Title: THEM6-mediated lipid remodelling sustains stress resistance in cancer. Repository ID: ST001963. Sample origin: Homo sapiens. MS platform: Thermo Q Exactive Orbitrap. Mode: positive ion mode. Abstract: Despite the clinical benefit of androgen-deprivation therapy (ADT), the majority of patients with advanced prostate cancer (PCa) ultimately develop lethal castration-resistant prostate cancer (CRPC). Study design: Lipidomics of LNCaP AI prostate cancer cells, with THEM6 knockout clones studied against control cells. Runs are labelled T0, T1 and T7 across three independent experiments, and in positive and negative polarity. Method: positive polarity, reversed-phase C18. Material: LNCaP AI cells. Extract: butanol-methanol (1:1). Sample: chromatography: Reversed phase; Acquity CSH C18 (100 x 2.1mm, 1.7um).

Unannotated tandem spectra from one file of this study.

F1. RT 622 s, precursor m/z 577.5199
57.9384 , 10.6
81.0702 , 14.4
87.9589 , 12.2
93.1205 , 13.9
95.0855 , 25.1
123.1169 , 17.2
218.8382 , 13.3
258.7111 , 16.0
343.1896 , 15.4
456.8894 , 21.9
467.6668 , 16.6
543.2621 , 14.7
577.5156 , 100.0

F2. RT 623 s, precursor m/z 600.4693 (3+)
133.0856 , 17.7
177.1123 , 5.1
284.8898 , 10.8
386.8367 , 23.3
404.8476 , 100.0
415.2531 , 37.9
1004.6823 , 4.1
1090.5566 , 4.8

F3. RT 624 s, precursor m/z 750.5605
88.1122 , 100.0

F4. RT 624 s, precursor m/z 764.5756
82.6893 , 4.1
102.1278 , 100.0

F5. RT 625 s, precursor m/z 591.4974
58.7008 , 4.0
75.6799 , 4.6
172.3459 , 4.7
335.5482 , 5.0
591.4941 , 100.0

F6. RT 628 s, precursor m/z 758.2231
61.9035 , 4.4
73.0471 , 7.2
98.0602 , 4.9
115.0473 , 5.4
149.0453 , 20.8
167.0557 , 9.6
221.0844 , 8.4
225.0435 , 23.5
239.0952 , 27.3
280.2078 , 5.2
281.0512 , 31.0
299.0621 , 100.0
355.0713 , 33.8
359.0313 , 54.5
415.0361 , 41.4
429.0890 , 13.1
503.1108 , 7.8
546.4763 , 5.8
716.5588 , 6.2

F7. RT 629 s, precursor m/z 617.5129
63.0208 , 3.3
119.8688 , 4.2
376.2160 , 4.3
420.8147 , 5.4
432.0795 , 5.2
576.6864 , 3.9
617.5123 , 100.0

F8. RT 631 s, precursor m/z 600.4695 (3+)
133.0861 , 19.2
177.1124 , 11.5
306.8710 , 5.1
386.8378 , 23.2
404.8480 , 100.0
415.2533 , 32.5
600.4702 , 4.8

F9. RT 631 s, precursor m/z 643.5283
59.0494 , 1.3
65.0573 , 1.1
129.8585 , 1.2
137.9138 , 1.2
362.9287 , 1.4
383.4437 , 1.4
441.0305 , 1.3
476.9727 , 1.5
522.6147 , 1.4
643.5281 , 100.0

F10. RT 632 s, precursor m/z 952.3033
237.0794 , 100.0
237.1026 , 4.8
311.0962 , 4.7

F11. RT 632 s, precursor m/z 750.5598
88.1122 , 100.0

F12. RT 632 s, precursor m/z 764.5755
102.1279 , 100.0
137.0240 , 4.0
292.7083 , 4.9
364.2451 , 4.1
625.8203 , 4.8
706.0345 , 4.1
757.2733 , 4.4

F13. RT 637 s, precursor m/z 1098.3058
240.7484 , 80.4
273.2762 , 92.4
337.0220 , 90.4
430.1400 , 90.5
517.5689 , 95.1
560.7015 , 100.0
891.7584 , 92.6
1084.8612 , 98.2

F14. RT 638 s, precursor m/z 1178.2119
149.0449 , 33.6
167.0553 , 31.0
221.0834 , 24.8
229.9136 , 19.3
239.0945 , 100.0
259.2990 , 19.7
299.0588 , 22.6
359.4377 , 22.2
534.9703 , 33.6
665.5861 , 20.5
670.9540 , 45.3
744.9734 , 34.3
790.8775 , 37.1
878.9646 , 42.6
912.3636 , 24.1
1048.3556 , 23.9

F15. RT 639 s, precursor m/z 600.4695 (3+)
133.0855 , 17.2
177.1120 , 13.5
284.8894 , 5.9
386.8367 , 21.6
404.8476 , 100.0
415.2531 , 32.1
600.4711 , 5.5
1144.7008 , 4.0
1365.5109 , 4.0
1640.1019 , 4.3

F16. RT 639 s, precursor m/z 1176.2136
110.9171 , 16.9
149.0446 , 70.3
167.0555 , 35.4
221.0850 , 41.8
239.0954 , 100.0
299.0628 , 37.1
359.0287 , 27.3
432.9033 , 19.3
475.0022 , 22.0
534.9724 , 34.6
594.9308 , 24.1
668.9564 , 66.0
742.9714 , 81.3
788.8863 , 94.1
802.9391 , 32.3
876.9539 , 99.4
1072.5813 , 23.6

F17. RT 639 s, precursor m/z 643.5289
153.8210 , 4.8
160.0007 , 4.2
216.9108 , 4.8
239.1523 , 4.2
487.7362 , 5.6
580.3690 , 5.3
618.6463 , 5.2
643.5284 , 100.0

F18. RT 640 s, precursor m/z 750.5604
88.1123 , 100.0

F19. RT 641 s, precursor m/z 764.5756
102.1278 , 100.0
462.7318 , 4.3
707.7202 , 4.6

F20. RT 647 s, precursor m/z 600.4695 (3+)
133.0860 , 21.0
177.1125 , 5.6
284.8894 , 6.3
386.8376 , 28.8
404.8481 , 100.0
415.2540 , 40.4
600.4739 , 6.5
1247.5063 , 4.2

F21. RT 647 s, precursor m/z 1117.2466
107.9900 , 44.6
149.0445 , 81.3
167.0553 , 53.9
221.0835 , 62.8
239.0942 , 100.0
262.9240 , 42.7
288.0136 , 41.6
310.9081 , 47.4
512.2497 , 49.1
636.2548 , 51.4
729.9214 , 58.7
822.7108 , 55.2

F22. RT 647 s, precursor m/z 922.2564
237.0794 , 100.0
311.0994 , 5.4
645.6177 , 4.1

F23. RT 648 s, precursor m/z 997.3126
73.0470 , 17.5
73.0962 , 7.3
91.0574 , 11.2
151.9014 , 8.4
254.7857 , 8.3
279.0510 , 10.9
285.0082 , 10.9
299.0616 , 34.6
305.2938 , 8.2
355.0692 , 100.0
356.0706 , 57.1
359.0288 , 48.0
371.0990 , 12.0
372.1040 , 10.4
429.0889 , 19.4
624.0451 , 9.2
710.9992 , 10.0

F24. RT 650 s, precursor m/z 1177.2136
149.0456 , 39.1
239.0947 , 100.0
377.4254 , 23.7
404.0699 , 25.7
743.9658 , 33.2
789.8903 , 41.7
803.9435 , 26.9
877.9485 , 93.4
946.7933 , 28.1

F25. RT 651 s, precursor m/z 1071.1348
83.0848 , 50.5
135.8887 , 55.2
149.0448 , 100.0
226.2737 , 59.6
239.0968 , 90.6
454.4535 , 75.0
537.9487 , 64.3
685.0055 , 64.1

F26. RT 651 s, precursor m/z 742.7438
59.0491 , 7.6
76.0031 , 7.7
428.2105 , 8.3
510.7686 , 30.1
528.7764 , 100.0
546.7883 , 73.9

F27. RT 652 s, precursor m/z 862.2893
237.0795 , 100.0

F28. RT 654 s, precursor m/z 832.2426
73.0469 , 15.2
149.0454 , 10.7
167.0562 , 7.8
221.0844 , 14.2
225.0436 , 11.0
239.0952 , 28.5
281.0506 , 10.3
285.0102 , 8.3
299.0618 , 45.4
355.0702 , 100.0
359.0286 , 17.7
415.0370 , 13.5
429.0886 , 9.8

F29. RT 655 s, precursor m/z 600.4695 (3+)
133.0861 , 22.2
177.1120 , 12.4
284.8899 , 5.2
386.8377 , 28.8
404.8474 , 100.0
415.2543 , 36.5
600.4713 , 4.5
1485.0404 , 4.1

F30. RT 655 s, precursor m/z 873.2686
124.9327 , 71.8
270.0448 , 79.2
284.8338 , 87.5
318.2899 , 77.2
386.0788 , 100.0
526.6262 , 89.6
543.9607 , 80.4
625.0579 , 91.4

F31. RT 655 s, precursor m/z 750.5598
88.1123 , 100.0

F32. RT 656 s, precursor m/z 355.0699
73.0470 , 58.6
91.0575 , 30.1
103.0755 , 19.9
104.0789 , 4.2
256.8895 , 5.6
266.9990 , 7.8
268.9789 , 4.1
274.9008 , 5.7
285.0099 , 59.9
355.0703 , 100.0

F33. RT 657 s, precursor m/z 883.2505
69.0450 , 100.0
175.0817 , 4.2
183.8287 , 4.1

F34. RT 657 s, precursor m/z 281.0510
73.0458 , 4.8
151.0276 , 2.4
221.0847 , 23.7
239.0949 , 47.0
265.0195 , 8.1
266.9985 , 5.8
281.0509 , 100.0

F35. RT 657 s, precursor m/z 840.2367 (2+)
141.2636 , 7.9
153.0404 , 9.5
176.4137 , 8.4
190.9526 , 10.7
241.0926 , 12.9
301.0634 , 19.7
302.0625 , 19.3
303.0544 , 20.1
357.0685 , 62.1
358.0706 , 55.4
359.0666 , 100.0
360.0671 , 13.7
384.4851 , 11.8
433.0911 , 12.9
452.7873 , 13.4
487.9905 , 15.0
528.7792 , 17.2
546.7875 , 62.4
605.0508 , 14.8
764.5967 , 15.8
1433.8788 , 16.2
1471.0875 , 15.2

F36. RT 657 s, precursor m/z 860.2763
60.9042 , 73.4
452.6750 , 89.2
453.0481 , 79.0
500.6704 , 86.8
618.9631 , 100.0
833.9908 , 91.2

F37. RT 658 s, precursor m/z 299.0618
87.9607 , 1.4
194.0363 , 1.5
281.0511 , 16.9
299.0618 , 100.0

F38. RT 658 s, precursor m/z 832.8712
73.0468 , 15.9
149.0449 , 12.4
167.0556 , 5.5
221.0844 , 18.9
225.0431 , 10.7
239.0949 , 25.7
240.0956 , 4.9
281.0508 , 13.5
285.0097 , 9.6
299.0617 , 42.7
300.0623 , 10.9
341.0174 , 5.8
355.0700 , 100.0
356.0704 , 33.3
359.0284 , 14.3
360.0291 , 5.5
415.0372 , 12.8
416.0370 , 5.1
429.0891 , 8.6

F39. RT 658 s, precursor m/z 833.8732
73.0468 , 22.1
149.0450 , 18.1
167.0556 , 9.8
221.0844 , 22.5
222.0849 , 7.3
225.0430 , 11.7
239.0951 , 32.2
240.0958 , 9.5
241.0921 , 5.2
281.0513 , 14.0
282.0515 , 7.4
285.0096 , 10.7
286.0099 , 5.2
299.0618 , 48.1
300.0625 , 21.5
301.0598 , 12.3
341.0171 , 7.7
355.0701 , 100.0
356.0707 , 61.5
357.0680 , 36.5
359.0287 , 14.9
360.0289 , 9.3
361.0276 , 5.3
415.0369 , 11.4
416.0377 , 9.6
417.0349 , 7.3
429.0892 , 7.0
430.0891 , 6.0

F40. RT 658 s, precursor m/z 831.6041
73.0469 , 13.3
149.0451 , 12.5
167.0556 , 5.1
221.0846 , 17.5
225.0432 , 9.8
239.0950 , 23.3
281.0510 , 13.3
285.0098 , 10.1
299.0619 , 39.3
341.0181 , 6.5
355.0702 , 100.0
359.0287 , 16.2
415.0370 , 14.2
429.0894 , 10.0

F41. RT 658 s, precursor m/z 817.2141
59.0494 , 66.2
79.0231 , 71.7
136.9531 , 78.9
159.8799 , 75.3
180.1530 , 82.4
260.8954 , 85.6
373.3258 , 99.9
743.1783 , 100.0

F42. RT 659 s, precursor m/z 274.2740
50.0042 , 0.7
87.8668 , 0.9
104.0694 , 0.8
157.1919 , 1.0
158.1348 , 1.1
218.0808 , 1.0
242.0365 , 0.9
274.2743 , 100.0

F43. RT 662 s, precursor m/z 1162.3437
91.0577 , 4.7
149.0455 , 10.8
167.0553 , 6.9
225.0443 , 6.8
237.0791 , 56.7
238.0787 , 9.0
239.0961 , 8.6
281.0508 , 10.3
285.0104 , 29.1
286.0115 , 6.8
299.0612 , 44.0
300.0618 , 7.0
301.0616 , 6.6
341.0194 , 5.8
355.0701 , 100.0
356.0704 , 38.3
357.0677 , 39.6
359.0285 , 58.9
360.0299 , 9.2
361.0256 , 10.6
429.0895 , 34.5
430.0892 , 9.6
545.0203 , 6.1
583.2269 , 5.6
598.8151 , 5.9
1119.1251 , 6.5

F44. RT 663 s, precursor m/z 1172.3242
126.8426 , 76.7
186.0102 , 70.2
309.9706 , 75.0
333.2983 , 83.0
369.9926 , 91.3
467.4019 , 94.2
525.0220 , 89.8
542.3511 , 100.0
839.4199 , 97.7

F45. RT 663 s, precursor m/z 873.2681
61.0630 , 82.3
63.0868 , 69.7
383.0673 , 93.6
663.7632 , 100.0

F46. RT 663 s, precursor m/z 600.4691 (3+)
133.0862 , 22.8
177.1122 , 14.3
386.8390 , 34.8
404.8476 , 100.0
415.2533 , 36.6
502.8201 , 5.2
600.4739 , 6.1
1645.0287 , 4.1

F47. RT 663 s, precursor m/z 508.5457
88.2070 , 2.4
130.1740 , 2.5
140.6133 , 2.4
141.2686 , 2.3
508.5455 , 100.0

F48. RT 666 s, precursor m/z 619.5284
62.6144 , 3.0
64.5819 , 2.8
65.0072 , 2.8
72.4298 , 3.0
123.2765 , 3.1
343.6261 , 3.2
619.5277 , 100.0

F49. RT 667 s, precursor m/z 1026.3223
237.0796 , 100.0
311.0999 , 4.8

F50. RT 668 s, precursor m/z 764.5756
102.1280 , 100.0
757.0682 , 4.5

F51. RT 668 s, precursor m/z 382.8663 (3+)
142.9481 , 8.6
164.9303 , 61.5
244.8969 , 5.7
262.9070 , 17.2
266.8784 , 42.8
284.8890 , 100.0
364.8548 , 5.1
